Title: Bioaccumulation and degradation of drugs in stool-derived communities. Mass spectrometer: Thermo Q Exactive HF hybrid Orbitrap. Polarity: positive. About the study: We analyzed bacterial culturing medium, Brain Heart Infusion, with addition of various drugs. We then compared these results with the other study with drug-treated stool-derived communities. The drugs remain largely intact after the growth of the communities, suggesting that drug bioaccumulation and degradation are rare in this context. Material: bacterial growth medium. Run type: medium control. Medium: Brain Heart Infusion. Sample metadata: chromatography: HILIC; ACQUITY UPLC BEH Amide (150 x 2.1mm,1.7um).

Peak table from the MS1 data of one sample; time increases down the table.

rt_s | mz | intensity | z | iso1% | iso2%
48 | 302.1053 | 1.8e5 | - | - | -
49 | 122.0966 | 1.9e6 | - | - | -
49 | 191.0703 | 1.3e6 | - | - | -
49 | 231.0216 | 1.3e6 | - | - | -
49 | 442.5188 | 1.0e6 | 2 | 42 | -
49 | 293.0220 | 7.1e5 | - | - | -
49 | 296.1342 | 6.1e5 | - | - | -
49 | 253.1185 | 5.9e5 | - | - | -
49 | 423.1057 | 4.7e5 | - | - | -
49 | 439.0051 | 3.6e5 | 2 | 88 | -
49 | 204.1232 | 3.6e5 | - | - | -
49 | 441.5041 | 3.4e5 | - | - | -
49 | 445.0351 | 3.1e5 | - | - | -
49 | 223.1176 | 3.0e5 | - | - | -
49 | 95.0495 | 2.9e5 | - | - | -
49 | 285.1444 | 2.6e5 | - | - | -
49 | 441.5212 | 2.1e5 | - | - | -
49 | 320.1131 | 2.0e5 | - | - | -
49 | 242.2843 | 1.9e5 | - | - | -
49 | 295.1289 | 1.8e5 | - | - | -
49 | 208.1082 | 1.7e5 | - | - | -
49 | 196.0606 | 2.5e6 | 1 | 10 | -
49 | 386.0433 | 1.1e6 | - | - | -
49 | 448.3060 | 1.1e6 | 1 | 36 | -
49 | 141.0039 | 9.9e5 | - | - | -
49 | 109.0320 | 6.4e5 | - | - | -
49 | 186.0761 | 4.9e5 | - | - | -
49 | 429.0380 | 4.0e5 | - | - | -
49 | 175.0479 | 3.2e5 | - | - | -
49 | 243.0864 | 2.7e5 | - | - | -
49 | 210.1239 | 2.5e5 | - | - | -
49 | 199.1807 | 2.3e5 | - | - | -
49 | 227.1108 | 2.3e5 | - | - | -
49 | 391.0746 | 2.2e5 | - | - | -
49 | 306.1910 | 2.1e5 | - | - | -
49 | 419.3157 | 2.0e5 | - | - | -
50 | 177.0659 | 2.0e6 | - | - | -
50 | 184.1333 | 1.8e6 | - | - | -
50 | 350.1254 | 1.8e6 | - | - | -
50 | 224.0917 | 1.3e6 | - | - | -
50 | 206.0812 | 1.1e6 | - | - | -
50 | 199.1078 | 8.3e5 | - | - | -
50 | 355.0808 | 6.9e5 | - | - | -
50 | 108.0447 | 6.1e5 | - | - | -
50 | 349.1291 | 4.7e5 | - | - | -
50 | 284.0604 | 4.6e5 | - | - | -
50 | 261.1600 | 4.6e5 | - | - | -
50 | 243.1229 | 4.2e5 | - | - | -
50 | 391.0589 | 3.7e5 | - | - | -
50 | 259.1291 | 2.6e5 | - | - | -
50 | 236.1282 | 2.1e5 | - | - | -
50 | 396.0379 | 6.9e5 | - | - | -
50 | 292.0486 | 4.5e5 | - | - | -
50 | 240.0867 | 2.8e5 | - | - | -
50 | 248.0920 | 2.7e5 | - | - | -
50 | 301.1395 | 2.7e5 | - | - | -
50 | 155.1543 | 2.6e5 | - | - | -
50 | 245.1497 | 2.5e5 | - | - | -
50 | 129.9587 | 2.5e5 | - | - | -
50 | 278.1025 | 2.5e5 | - | - | -
50 | 179.1067 | 2.3e5 | - | - | -
50 | 213.1133 | 2.1e5 | - | - | -
50 | 225.1333 | 2.0e5 | - | - | -
50 | 328.0116 | 2.0e5 | - | - | -
50 | 272.1130 | 1.9e5 | - | - | -
50 | 134.0813 | 1.5e6 | - | - | -
50 | 136.0618 | 1.4e6 | - | - | -
50 | 184.1121 | 8.3e5 | - | - | -
50 | 135.0553 | 6.0e5 | - | - | -
50 | 324.0920 | 5.4e5 | - | - | -
50 | 83.0496 | 3.6e5 | - | - | -
50 | 90.0553 | 2.7e5 | - | - | -
50 | 252.9907 | 2.5e5 | - | - | -
50 | 169.0972 | 2.0e5 | - | - | -
50 | 126.0551 | 1.9e5 | - | - | -
50 | 124.0395 | 1.8e5 | - | - | -
50 | 74.5246 | 1.8e5 | - | - | -
50 | 137.0001 | 1.8e5 | - | - | -
50 | 245.1013 | 1.7e5 | - | - | -
51 | 148.1121 | 8.4e5 | - | - | -
51 | 254.1864 | 6.3e5 | - | - | -
51 | 142.0499 | 4.9e5 | - | - | -
51 | 190.0861 | 4.5e5 | - | - | -
51 | 362.1254 | 4.3e5 | - | - | -
51 | 259.1442 | 4.0e5 | - | - | -
51 | 365.0432 | 3.3e5 | - | - | -
51 | 171.0765 | 3.0e5 | - | - | -
51 | 278.1598 | 2.6e5 | - | - | -
51 | 74.5234 | 2.4e5 | - | - | -
51 | 167.0703 | 2.3e5 | - | - | -
51 | 119.0606 | 2.2e5 | - | - | -
51 | 199.1330 | 1.8e5 | - | - | -
51 | 449.0641 | 1.8e5 | - | - | -
51 | 142.9591 | 1.7e5 | - | - | -
51 | 165.0581 | 1.1e6 | - | - | -
51 | 124.0759 | 7.2e5 | - | - | -
51 | 157.0972 | 7.1e5 | - | - | -
51 | 99.0556 | 5.6e5 | - | - | -
51 | 420.9416 | 5.6e5 | - | - | -
51 | 252.1708 | 4.9e5 | - | - | -
51 | 414.0377 | 4.7e5 | - | - | -
51 | 257.1496 | 4.5e5 | - | - | -
51 | 123.0918 | 4.4e5 | - | - | -
51 | 280.9856 | 3.8e5 | - | - | -
51 | 187.1078 | 3.1e5 | - | - | -
51 | 290.2689 | 3.0e5 | - | - | -
51 | 256.0751 | 3.0e5 | - | - | -
51 | 282.0643 | 2.7e5 | - | - | -
51 | 422.9421 | 1.8e5 | - | - | -
51 | 251.0470 | 1.7e5 | - | - | -
52 | 226.1438 | 6.1e5 | - | - | -
52 | 166.0500 | 5.0e5 | - | - | -
52 | 121.0319 | 4.0e5 | - | - | -
52 | 185.0922 | 8.4e5 | - | - | -
52 | 157.0860 | 2.6e5 | - | - | -
52 | 228.0867 | 2.4e5 | - | - | -
52 | 276.0897 | 1.8e5 | - | - | -
52 | 240.1441 | 1.7e5 | - | - | -
52 | 178.1227 | 9.9e5 | - | - | -
52 | 148.0427 | 8.3e5 | - | - | -
52 | 162.1125 | 4.5e5 | - | - | -
52 | 227.0113 | 4.0e5 | - | - | -
52 | 84.0448 | 3.4e5 | - | - | -
52 | 209.1285 | 2.5e5 | - | - | -
52 | 238.1551 | 2.3e5 | - | - | -
52 | 305.8994 | 2.3e5 | - | - | -
52 | 142.9621 | 2.0e5 | - | - | -
53 | 287.1602 | 8.2e5 | - | - | -
53 | 143.0816 | 5.5e5 | - | - | -
53 | 125.0905 | 4.7e5 | - | - | -
53 | 228.0687 | 2.6e5 | - | - | -
53 | 261.1334 | 2.4e5 | - | - | -
53 | 144.1020 | 2.4e5 | - | - | -
53 | 118.1228 | 2.3e5 | - | - | -
53 | 116.1072 | 2.2e5 | - | - | -
53 | 255.0065 | 2.2e5 | - | - | -
53 | 328.9154 | 8.4e5 | - | - | -
53 | 182.1905 | 2.5e5 | - | - | -
53 | 97.0417 | 2.5e5 | - | - | -
53 | 326.9202 | 1.8e5 | - | - | -
54 | 213.1234 | 1.6e6 | 1 | 11 | -
54 | 152.0707 | 1.2e6 | - | - | -
54 | 191.0815 | 8.2e5 | - | - | -
54 | 112.0760 | 6.2e5 | - | - | -
54 | 287.8889 | 5.3e5 | - | - | -
54 | 188.0919 | 4.8e5 | - | - | -
54 | 338.3418 | 3.9e5 | - | - | -
54 | 280.0492 | 3.9e5 | - | - | -
54 | 153.1386 | 3.4e5 | - | - | -
54 | 166.1227 | 3.2e5 | - | - | -
54 | 241.1184 | 2.9e5 | - | - | -
54 | 165.1388 | 2.7e5 | - | - | -
54 | 148.0969 | 2.2e5 | - | - | -
54 | 164.0706 | 2.2e5 | - | - | -
54 | 228.1343 | 1.9e5 | - | - | -
54 | 185.9835 | 1.7e5 | - | - | -
54 | 145.0972 | 1.9e6 | - | - | -
54 | 274.2741 | 7.1e5 | - | - | -
54 | 243.1340 | 4.8e5 | - | - | -
54 | 204.0868 | 4.0e5 | - | - | -
54 | 292.1545 | 2.6e5 | - | - | -
54 | 182.0999 | 2.5e5 | - | - | -
54 | 168.0768 | 2.4e5 | - | - | -
54 | 239.1203 | 2.3e5 | - | - | -
54 | 166.0864 | 1.7e6 | 1 | 7 | -
54 | 103.1314 | 6.2e5 | - | - | -
54 | 126.1279 | 5.0e5 | - | - | -
54 | 168.0536 | 2.8e5 | - | - | -
54 | 282.1198 | 2.0e5 | - | - | -
54 | 90.0917 | 1.9e5 | - | - | -
55 | 180.1383 | 1.6e6 | 1 | 14 | -
55 | 178.9749 | 1.4e6 | - | - | -
55 | 192.1383 | 1.0e6 | - | - | -
55 | 243.0175 | 7.4e5 | - | - | -
55 | 176.1184 | 4.1e5 | - | - | -
55 | 274.0121 | 4.0e5 | - | - | -
55 | 190.1227 | 3.6e5 | - | - | -
55 | 218.1177 | 3.3e5 | - | - | -
55 | 89.1158 | 2.7e5 | - | - | -
55 | 262.1188 | 2.1e5 | - | - | -
55 | 338.0797 | 2.0e5 | - | - | -
55 | 191.9621 | 1.7e6 | - | - | -
55 | 199.9957 | 1.7e6 | - | - | -
55 | 205.9869 | 6.7e5 | - | - | -
55 | 218.9812 | 6.1e5 | - | - | -
55 | 244.1332 | 5.1e5 | - | - | -
55 | 340.0753 | 5.0e5 | - | - | -
55 | 193.9593 | 4.9e5 | - | - | -
55 | 289.0118 | 4.2e5 | - | - | -
55 | 250.0274 | 4.0e5 | - | - | -
55 | 260.0328 | 3.8e5 | - | - | -
55 | 298.0123 | 3.4e5 | - | - | -
55 | 330.0748 | 2.9e5 | - | - | -
55 | 189.0383 | 2.5e5 | - | - | -
56 | 110.5220 | 8.2e5 | - | - | -
56 | 161.5209 | 7.5e5 | - | - | -
56 | 109.0226 | 7.2e5 | - | - | -
56 | 205.5509 | 6.8e5 | - | - | -
56 | 219.1743 | 4.7e5 | - | - | -
56 | 152.0180 | 4.6e5 | - | - | -
